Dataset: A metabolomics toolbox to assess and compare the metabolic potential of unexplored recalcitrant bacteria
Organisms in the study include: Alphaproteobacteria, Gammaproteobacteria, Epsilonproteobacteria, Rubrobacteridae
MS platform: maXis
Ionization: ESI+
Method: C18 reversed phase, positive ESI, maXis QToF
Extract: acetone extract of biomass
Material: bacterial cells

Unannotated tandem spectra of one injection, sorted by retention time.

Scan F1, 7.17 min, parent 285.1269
# abundant (> 30 %)
97.0759, 117.0368
# less abundant (10–30 %)
285.1263
# low abundance (≤ 10 %)
98.0783, 118.0396

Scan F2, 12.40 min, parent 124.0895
# abundant (> 30 %)
124.0872
# less abundant (10–30 %)
83.0606
# low abundance (≤ 10 %)
84.9595

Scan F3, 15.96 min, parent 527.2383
# abundant (> 30 %)
198.9752, 527.2375
# low abundance (≤ 10 %)
124.9376, 435.1906, 216.9847

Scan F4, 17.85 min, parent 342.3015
# abundant (> 30 %)
86.0964, 132.1020
# low abundance (≤ 10 %)
69.0702, 87.1007

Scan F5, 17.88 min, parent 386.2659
# abundant (> 30 %)
386.2657
# less abundant (10–30 %)
385.2933

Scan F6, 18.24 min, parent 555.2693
# abundant (> 30 %)
198.9751, 555.2685
# low abundance (≤ 10 %)
124.9375, 216.9855, 463.2223

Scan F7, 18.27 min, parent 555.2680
# abundant (> 30 %)
555.2690, 198.9752
# less abundant (10–30 %)
299.1976
# low abundance (≤ 10 %)
124.9380, 216.9855, 463.2213, 300.2007

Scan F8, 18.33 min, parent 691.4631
# abundant (> 30 %)
691.4614
# less abundant (10–30 %)
555.2679
# low abundance (≤ 10 %)
198.9746, 549.4894, 556.2739, 124.9375

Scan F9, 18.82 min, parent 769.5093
# abundant (> 30 %)
195.0041
# less abundant (10–30 %)
629.5154, 769.5002, 630.5191
# low abundance (≤ 10 %)
347.2601, 575.5049, 291.2323, 165.1276, 196.0076, 597.4892

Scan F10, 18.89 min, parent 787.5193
# abundant (> 30 %)
787.5203
# less abundant (10–30 %)
549.4899
# low abundance (≤ 10 %)
240.1016, 198.9746, 550.4910, 182.0577, 142.1238

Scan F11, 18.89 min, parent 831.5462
# abundant (> 30 %)
831.5453

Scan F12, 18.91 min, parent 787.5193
# abundant (> 30 %)
787.5189
# low abundance (≤ 10 %)
549.4881, 240.1003, 550.4932, 198.9750, 142.1230, 182.0582, 95.0862, 645.5117

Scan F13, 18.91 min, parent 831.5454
# abundant (> 30 %)
831.5459
# low abundance (≤ 10 %)
549.4910, 765.4666

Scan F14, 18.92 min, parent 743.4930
# abundant (> 30 %)
743.4929
# low abundance (≤ 10 %)
195.0036, 575.5043, 521.4562, 81.0702

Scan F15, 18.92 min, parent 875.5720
# abundant (> 30 %)
875.5719
# low abundance (≤ 10 %)
595.3326

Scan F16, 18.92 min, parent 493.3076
# abundant (> 30 %)
493.3076
# low abundance (≤ 10 %)
307.2637

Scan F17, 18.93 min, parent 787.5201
# abundant (> 30 %)
787.5204
# low abundance (≤ 10 %)
549.4895, 240.1013, 550.4908, 198.9754, 507.2775

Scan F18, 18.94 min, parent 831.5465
# abundant (> 30 %)
831.5476
# low abundance (≤ 10 %)
551.3034

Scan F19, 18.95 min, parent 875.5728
# abundant (> 30 %)
875.5735
# low abundance (≤ 10 %)
595.3326

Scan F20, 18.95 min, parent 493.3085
# abundant (> 30 %)
493.3082
# low abundance (≤ 10 %)
307.2657, 89.0604, 133.0866, 95.0864, 81.0702

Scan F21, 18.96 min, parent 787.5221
# abundant (> 30 %)
787.5204
# low abundance (≤ 10 %)
549.4899, 240.1007, 550.4943, 182.0590, 507.2803

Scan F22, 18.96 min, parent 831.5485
# abundant (> 30 %)
831.5471
# low abundance (≤ 10 %)
551.3038, 623.3283

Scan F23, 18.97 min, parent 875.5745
# abundant (> 30 %)
875.5729
# low abundance (≤ 10 %)
595.3310

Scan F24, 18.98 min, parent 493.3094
# abundant (> 30 %)
493.3081
# low abundance (≤ 10 %)
307.2643, 133.0863, 339.2922

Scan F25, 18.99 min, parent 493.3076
# abundant (> 30 %)
493.3085
# low abundance (≤ 10 %)
307.2647, 339.2913

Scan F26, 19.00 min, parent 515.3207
# abundant (> 30 %)
515.3215
# low abundance (≤ 10 %)
307.2649

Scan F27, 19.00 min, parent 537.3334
# abundant (> 30 %)
537.3339
# low abundance (≤ 10 %)
307.2654

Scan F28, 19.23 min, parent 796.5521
# abundant (> 30 %)
248.0666, 190.0248, 738.5078, 669.4484
# less abundant (10–30 %)
796.5493, 571.4720, 670.4517, 739.5090, 120.9666, 164.0098, 549.4906, 249.0701, 712.4924
# low abundance (≤ 10 %)
230.0568, 95.0862, 572.4743, 150.0890, 550.4941

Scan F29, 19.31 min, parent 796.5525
# abundant (> 30 %)
248.0672, 190.0251, 738.5076, 669.4495
# less abundant (10–30 %)
571.4732, 796.5484, 739.5107, 120.9666, 670.4530, 164.0095, 549.4901, 712.4908
# low abundance (≤ 10 %)
572.4769, 230.0569, 249.0717, 95.0863, 150.0905, 740.5141, 550.4911, 713.4962, 71.0855, 81.0701

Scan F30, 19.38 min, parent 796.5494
# abundant (> 30 %)
248.0671, 190.0249, 738.5074, 669.4494
# less abundant (10–30 %)
796.5497, 739.5112, 571.4725, 120.9667, 670.4520, 164.0097, 712.4920, 549.4884, 572.4760
# low abundance (≤ 10 %)
249.0708, 740.5140, 230.0565, 150.0898, 95.0866, 713.4954, 550.4933, 128.1086, 81.0702

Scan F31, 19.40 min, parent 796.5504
# abundant (> 30 %)
248.0676, 190.0251, 738.5076, 669.4501
# less abundant (10–30 %)
120.9667, 571.4722, 796.5491, 739.5108, 164.0093, 670.4532
# low abundance (≤ 10 %)
549.4899, 712.4915, 572.4756, 249.0710, 230.0570, 150.0902, 81.0700, 740.5145, 69.0701, 95.0862, 67.0546

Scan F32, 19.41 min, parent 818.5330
# abundant (> 30 %)
818.5311, 760.4900
# less abundant (10–30 %)
761.4906, 124.9385
# low abundance (≤ 10 %)
252.0393, 193.9962, 212.0080, 762.4918

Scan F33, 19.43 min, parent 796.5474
# abundant (> 30 %)
248.0672, 190.0249, 738.5065, 669.4483
# less abundant (10–30 %)
571.4719, 739.5097, 120.9666, 796.5480, 164.0092, 670.4518
# low abundance (≤ 10 %)
549.4890, 712.4902, 249.0704, 572.4752, 230.0566, 150.0897, 95.0859, 81.0700, 740.5128

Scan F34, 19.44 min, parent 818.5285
# abundant (> 30 %)
818.5315, 760.4885, 761.4937
# less abundant (10–30 %)
124.9380
# low abundance (≤ 10 %)
762.4945, 252.0391, 193.9966, 212.0067, 176.9933

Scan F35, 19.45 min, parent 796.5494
# abundant (> 30 %)
248.0673, 190.0250, 738.5078, 669.4493
# less abundant (10–30 %)
796.5499, 571.4720, 739.5114, 120.9669, 670.4534, 164.0089
# low abundance (≤ 10 %)
549.4899, 712.4922, 249.0702, 572.4762, 230.0570, 81.0701, 95.0860, 150.0897, 740.5132

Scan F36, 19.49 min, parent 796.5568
# abundant (> 30 %)
248.0672, 190.0249, 738.5068, 669.4484
# less abundant (10–30 %)
796.5493, 739.5103, 120.9669, 571.4713, 164.0095, 670.4517, 712.4915
# low abundance (≤ 10 %)
549.4903, 572.4748, 249.0706, 150.0895, 95.0862, 81.0698, 740.5126, 230.0560, 69.0701

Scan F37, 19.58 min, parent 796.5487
# abundant (> 30 %)
248.0673, 190.0250, 738.5072, 669.4493
# less abundant (10–30 %)
571.4725, 120.9666, 739.5105, 796.5492, 164.0093, 670.4529
# low abundance (≤ 10 %)
712.4910, 549.4905, 249.0707, 572.4757, 230.0566, 150.0897, 95.0859, 81.0700, 740.5136

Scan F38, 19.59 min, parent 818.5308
# abundant (> 30 %)
818.5302, 760.4886, 124.9380
# less abundant (10–30 %)
761.4916, 252.0382
# low abundance (≤ 10 %)
193.9957, 762.4944, 212.0062, 248.0669, 176.9938, 695.4637, 764.5214, 172.0141

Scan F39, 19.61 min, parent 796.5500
# abundant (> 30 %)
248.0674, 190.0251, 738.5071, 669.4489
# less abundant (10–30 %)
120.9667, 571.4722, 739.5106, 796.5493, 670.4528, 164.0094
# low abundance (≤ 10 %)
549.4899, 712.4915, 249.0707, 572.4753, 230.0567, 95.0861, 150.0899, 81.0702, 740.5139

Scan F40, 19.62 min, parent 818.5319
# abundant (> 30 %)
818.5302, 760.4880
# less abundant (10–30 %)
761.4914, 124.9381, 252.0381
# low abundance (≤ 10 %)
193.9962, 762.4934, 248.0667, 212.0074, 764.5231, 172.0143, 176.9937

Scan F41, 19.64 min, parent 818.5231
# abundant (> 30 %)
818.5309, 760.4886
# less abundant (10–30 %)
761.4924, 124.9382, 252.0392
# low abundance (≤ 10 %)
762.4925, 193.9961, 764.5204, 248.0666

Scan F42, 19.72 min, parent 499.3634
# abundant (> 30 %)
499.3625
# low abundance (≤ 10 %)
226.9526

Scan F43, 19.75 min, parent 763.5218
# abundant (> 30 %)
763.5206
# low abundance (≤ 10 %)
198.9746, 507.2802

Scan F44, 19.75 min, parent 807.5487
# abundant (> 30 %)
807.5472
# low abundance (≤ 10 %)
752.5246, 551.3065

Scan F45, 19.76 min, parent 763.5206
# abundant (> 30 %)
763.5206
# low abundance (≤ 10 %)
198.9745, 507.2815

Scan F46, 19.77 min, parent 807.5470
# abundant (> 30 %)
807.5477
# low abundance (≤ 10 %)
551.3059, 752.5200

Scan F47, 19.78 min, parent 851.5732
# abundant (> 30 %)
851.5740
# low abundance (≤ 10 %)
595.3316

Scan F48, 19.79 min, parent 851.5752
# abundant (> 30 %)
851.5731
# low abundance (≤ 10 %)
595.3326

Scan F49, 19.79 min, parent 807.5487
# abundant (> 30 %)
807.5472
# low abundance (≤ 10 %)
551.3068, 752.5230

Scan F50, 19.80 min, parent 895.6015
# abundant (> 30 %)
895.5996
# low abundance (≤ 10 %)
639.3583

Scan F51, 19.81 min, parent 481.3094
# abundant (> 30 %)
481.3079
# low abundance (≤ 10 %)
283.2647, 284.2676, 133.0869, 89.0603
